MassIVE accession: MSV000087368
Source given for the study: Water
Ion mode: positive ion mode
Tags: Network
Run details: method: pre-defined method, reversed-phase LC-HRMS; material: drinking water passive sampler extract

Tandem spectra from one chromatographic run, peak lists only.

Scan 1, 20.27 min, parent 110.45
55.0534:54 58.0641:100 59.0718:28 62.9273:45 65.0360:28 67.0530:33 77.0356:27 77.0381:30 79.0533:24 91.0537:30

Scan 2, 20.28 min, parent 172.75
55.0534:77 57.0682:14 62.9273:13 67.0530:100 77.0369:18 79.0533:23 81.0680:19 91.0524:26 93.0687:12 109.0994:25

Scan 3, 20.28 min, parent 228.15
55.0534:95 57.0671:100 69.0681:62 77.0369:100 79.0546:65 81.0718:54 91.0551:58 93.0674:87 95.0839:55 215.1233:60

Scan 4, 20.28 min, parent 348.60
98.9818:39 164.9186:30 203.0488:28 210.0982:27 210.1063:100 210.1104:96 327.0646:28 327.0697:50 327.0773:61 327.0849:48

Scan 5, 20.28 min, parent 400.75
164.9222:36 180.8926:15 186.9100:12 283.2629:53 284.2608:11 311.2956:100 312.3020:23 383.3152:15 385.2387:14 385.2966:12

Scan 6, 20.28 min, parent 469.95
89.0582:59 133.0833:100 164.9186:71 177.1100:38 180.8945:46 283.1731:40 443.2019:35 455.3148:55 459.1811:56 459.1931:35

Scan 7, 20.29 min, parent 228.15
55.0534:95 57.0671:100 57.0693:96 67.0518:69 77.0369:84 79.0521:54 83.0467:51 91.0511:66 93.0687:79 215.1233:79

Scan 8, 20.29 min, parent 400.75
164.9222:24 184.8869:12 283.2629:36 283.2724:18 311.2881:49 311.2931:100 312.2945:16 312.2995:16 385.2910:13 399.1777:15

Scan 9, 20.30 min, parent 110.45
55.0534:50 58.0641:100 59.0718:26 62.9274:35 65.0372:31 67.0530:32 77.0369:30 79.0521:24 80.9721:18 91.0538:33

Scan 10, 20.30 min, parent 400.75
164.9151:26 164.9187:28 283.2584:29 283.2631:38 311.2809:35 311.2909:100 311.3032:34 312.2923:16 312.3022:16 327.0775:17

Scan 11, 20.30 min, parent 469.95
164.9223:73 180.8908:40 186.9101:30 441.2892:35 443.1963:54 445.2882:31 448.2792:29 455.3031:65 459.1664:63 459.1814:100

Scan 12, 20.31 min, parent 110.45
55.0534:48 58.0641:100 59.0707:24 59.0729:25 62.9274:35 65.0372:34 67.0530:35 77.0369:30 79.0521:21 91.0525:35

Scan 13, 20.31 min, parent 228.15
55.0513:89 55.0534:100 57.0672:79 57.0693:87 67.0530:59 77.0369:87 79.0534:69 91.0511:61 91.0538:75 93.0674:71

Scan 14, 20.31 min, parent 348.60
98.9819:27 164.9205:49 203.0510:34 210.1085:100 327.0674:33 327.0775:91 327.0826:69 327.0877:40 331.2136:31 340.3556:28

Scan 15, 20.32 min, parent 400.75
164.9187:32 164.9241:27 186.9082:19 283.2584:46 283.2655:43 311.2884:100 311.2933:87 311.3032:43 312.2972:26 312.3022:27

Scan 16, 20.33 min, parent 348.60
57.0693:29 164.9169:42 192.0968:32 210.1085:100 210.1167:43 327.0750:87 327.0800:81 331.2110:34 340.3582:34 340.3634:28

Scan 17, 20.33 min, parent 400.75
164.9169:36 180.8927:17 184.8870:15 186.9063:14 283.2631:52 284.2657:16 311.2933:100 312.2972:20 376.3117:14 385.2941:14

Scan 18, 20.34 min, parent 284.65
57.0682:85 71.0846:53 89.0582:85 105.0685:56 149.0174:100 149.0208:93 164.9187:63 201.0456:93 201.0495:73 279.0966:76

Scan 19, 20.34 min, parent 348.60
98.9805:49 98.9833:43 164.9205:42 192.1007:30 210.1105:100 210.1146:80 210.1187:33 327.0724:56 327.0775:94 328.0811:30

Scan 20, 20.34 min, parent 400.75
164.9187:30 164.9241:18 180.8908:13 180.8946:18 283.2584:36 283.2702:24 311.2908:100 312.2947:20 312.2997:24 385.2913:16

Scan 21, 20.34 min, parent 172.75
55.0534:84 57.0693:14 67.0530:100 77.0369:12 79.0533:24 81.0668:21 81.0706:17 91.0524:18 93.0674:12 109.0994:27

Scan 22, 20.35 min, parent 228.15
55.0523:86 57.0682:98 67.0518:68 77.0369:100 81.0680:79 91.0511:78 91.0538:80 93.0660:86 93.0687:93 93.0714:70

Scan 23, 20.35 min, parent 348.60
164.9186:35 192.0967:24 203.0548:25 210.1084:100 210.1125:59 210.1186:22 324.3259:23 327.0646:30 327.0697:34 327.0773:67

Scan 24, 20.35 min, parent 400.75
164.9132:28 164.9186:28 164.9258:18 283.2606:49 283.2676:33 311.2956:100 311.3030:73 312.2946:22 312.3020:21 385.2856:20

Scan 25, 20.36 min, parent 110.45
55.0534:41 58.0641:100 59.0718:31 62.9273:45 65.0372:25 67.0530:28 77.0381:27 79.0521:26 91.0524:24 93.0430:19

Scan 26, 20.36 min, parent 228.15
55.0534:75 57.0682:100 67.0530:48 77.0369:47 79.0533:46 81.0680:45 91.0524:52 93.0674:79 98.9832:59 215.1254:72

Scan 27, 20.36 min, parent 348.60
164.9186:45 192.0947:28 210.1084:100 210.1125:60 324.3259:26 327.0722:58 327.0773:71 327.0874:36 328.0707:24 328.0809:36

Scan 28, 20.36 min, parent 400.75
164.9168:34 164.9222:35 164.9258:19 186.9100:15 283.2629:36 283.2700:17 311.2956:100 312.2970:19 399.1750:16 399.1833:16

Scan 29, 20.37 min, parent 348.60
164.9166:38 164.9202:41 203.0526:36 210.1082:100 210.1122:95 210.1183:39 324.3256:36 327.0718:73 327.0769:79 327.0871:48

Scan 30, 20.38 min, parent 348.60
98.9817:33 164.9148:27 164.9184:31 164.9256:27 192.0945:25 210.1061:100 210.1102:88 327.0693:31 327.0744:72 327.0795:69

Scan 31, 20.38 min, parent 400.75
57.0671:27 164.9166:50 164.9220:44 283.2531:31 283.2603:81 311.2853:55 311.2928:100 311.3002:95 312.2892:26 312.2942:34

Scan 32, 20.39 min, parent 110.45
55.0533:48 58.0640:100 59.0717:24 62.9273:44 65.0371:26 67.0529:42 77.0380:27 79.0533:28 80.9719:24 91.0523:32

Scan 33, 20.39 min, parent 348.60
98.9831:23 164.9184:30 210.1041:51 210.1102:100 324.3180:24 327.0693:36 327.0769:63 327.0820:50 327.0871:25 335.1231:21

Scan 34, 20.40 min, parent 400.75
164.9166:37 164.9202:39 164.9239:31 283.2555:47 283.2626:55 311.2903:98 311.2953:100 312.2942:21 312.2992:20 385.2934:29

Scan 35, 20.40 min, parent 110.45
55.0533:48 58.0640:100 59.0706:32 62.9273:40 65.0371:28 67.0529:30 77.0368:30 79.0520:26 91.0523:30 93.0429:20

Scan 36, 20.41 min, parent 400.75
57.0681:27 164.9184:61 164.9221:44 283.2508:23 283.2579:42 283.2650:47 311.2804:24 311.2953:100 311.3027:43 312.2967:21

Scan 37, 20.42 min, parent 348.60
98.9791:27 164.9151:24 164.9187:37 210.1085:100 210.1146:49 324.3185:21 327.0673:42 327.0724:67 327.0800:57 328.0786:28

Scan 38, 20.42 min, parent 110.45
55.0534:45 58.0641:100 59.0718:31 62.9274:42 65.0372:28 67.0530:32 77.0369:33 79.0521:26 80.9721:25 91.0525:29

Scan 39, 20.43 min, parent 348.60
98.9847:26 164.9187:29 192.0968:30 203.0490:22 203.0529:26 210.1065:100 326.9556:22 326.9683:22 327.0750:61 327.0826:49

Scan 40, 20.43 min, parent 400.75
89.0582:63 89.0609:43 133.0834:46 164.9169:47 164.9223:31 283.2607:63 283.2678:55 283.2726:34 311.2958:100 385.2941:35

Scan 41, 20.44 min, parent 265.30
57.0661:43 57.0692:97 81.0705:43 102.0896:56 158.1462:49 158.1497:88 158.1550:63 256.2559:90 256.2604:94 256.2693:100

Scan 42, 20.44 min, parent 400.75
57.0682:27 89.0608:29 133.0849:20 164.9186:57 180.8887:24 283.2652:80 284.2631:23 311.2955:100 312.3019:25 385.2882:53

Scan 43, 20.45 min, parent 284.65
55.0554:52 57.0671:100 67.0507:48 69.0681:45 71.0846:51 164.9186:47 201.0414:97 201.0454:86 279.0893:47 279.0963:60

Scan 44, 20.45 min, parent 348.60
164.9168:48 164.9204:34 203.0508:34 210.1083:100 210.1144:65 324.3208:30 327.0746:79 327.0873:41 341.2623:38 341.2675:35

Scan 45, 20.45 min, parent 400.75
164.9168:46 180.8906:17 186.9099:18 283.2628:37 284.2631:16 311.2955:100 312.2994:21 385.2882:46 386.2918:18 399.1832:15

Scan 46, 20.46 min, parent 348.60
89.0568:31 98.9832:28 164.9167:47 164.9203:30 210.1083:100 327.0695:34 327.0771:48 327.0822:46 327.0873:31 341.2649:30

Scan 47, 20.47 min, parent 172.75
55.0533:83 57.0682:13 67.0530:100 77.0368:18 79.0533:28 81.0680:23 91.0524:26 107.0838:13 109.0964:18 109.0994:28

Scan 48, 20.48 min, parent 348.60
91.0524:42 164.9203:47 210.1083:100 210.1144:70 324.3232:38 327.0721:60 327.0797:80 341.2649:43 341.2701:53 341.2752:40

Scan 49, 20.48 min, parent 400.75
164.9167:56 164.9203:38 283.2581:47 283.2628:50 283.2699:35 311.2954:100 311.3029:47 385.2826:63 385.2881:74 385.2936:91

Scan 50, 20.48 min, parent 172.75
55.0533:84 57.0681:16 65.0371:16 67.0529:100 77.0368:21 79.0532:34 81.0679:20 91.0523:31 93.0686:18 109.0993:26

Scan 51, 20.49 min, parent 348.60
91.0523:36 98.9817:36 164.9220:29 210.1081:100 327.0743:49 327.0794:65 327.0845:32 341.2568:43 341.2672:53 341.2750:29

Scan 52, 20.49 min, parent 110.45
55.0533:55 58.0640:100 59.0706:28 59.0728:27 62.9273:44 65.0371:29 67.0529:34 77.0380:29 79.0532:33 91.0523:40

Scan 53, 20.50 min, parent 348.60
164.9202:25 210.1081:100 210.1163:41 210.1203:24 327.0693:30 327.0769:46 327.0820:39 341.2594:49 341.2672:77 341.2750:30

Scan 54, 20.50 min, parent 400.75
89.0594:15 95.0865:15 164.9184:24 283.2649:32 311.2977:56 312.2991:15 327.0820:16 385.2933:100 386.2915:20 399.2109:12

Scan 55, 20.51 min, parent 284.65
57.0671:50 57.0692:63 62.9974:63 69.0703:51 81.0679:54 89.0594:82 95.0851:69 107.0852:54 201.0471:100 279.0937:68

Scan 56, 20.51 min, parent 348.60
98.9817:41 210.1081:100 210.1122:63 327.0692:34 327.0743:42 327.0793:61 327.0844:37 341.2542:43 341.2619:91 341.2697:74

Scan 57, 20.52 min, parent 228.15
55.0522:100 57.0692:87 77.0380:93 79.0532:75 81.0679:63 91.0523:80 93.0672:75 93.0700:88 95.0851:55 215.1209:72

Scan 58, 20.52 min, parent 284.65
55.0533:35 57.0681:100 81.0654:51 95.0810:38 95.0837:36 119.0848:35 164.9220:36 201.0451:83 279.0866:41 279.0937:50

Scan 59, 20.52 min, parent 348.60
89.0581:39 98.9845:33 210.1040:67 210.1081:76 326.9626:36 327.0717:50 327.0793:58 340.3523:30 341.2645:100 341.2775:45

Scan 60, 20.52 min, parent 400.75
164.9166:40 164.9202:45 164.9256:28 283.2625:58 311.2902:60 311.2951:71 311.3051:29 385.2878:100 385.2988:67 386.2942:28
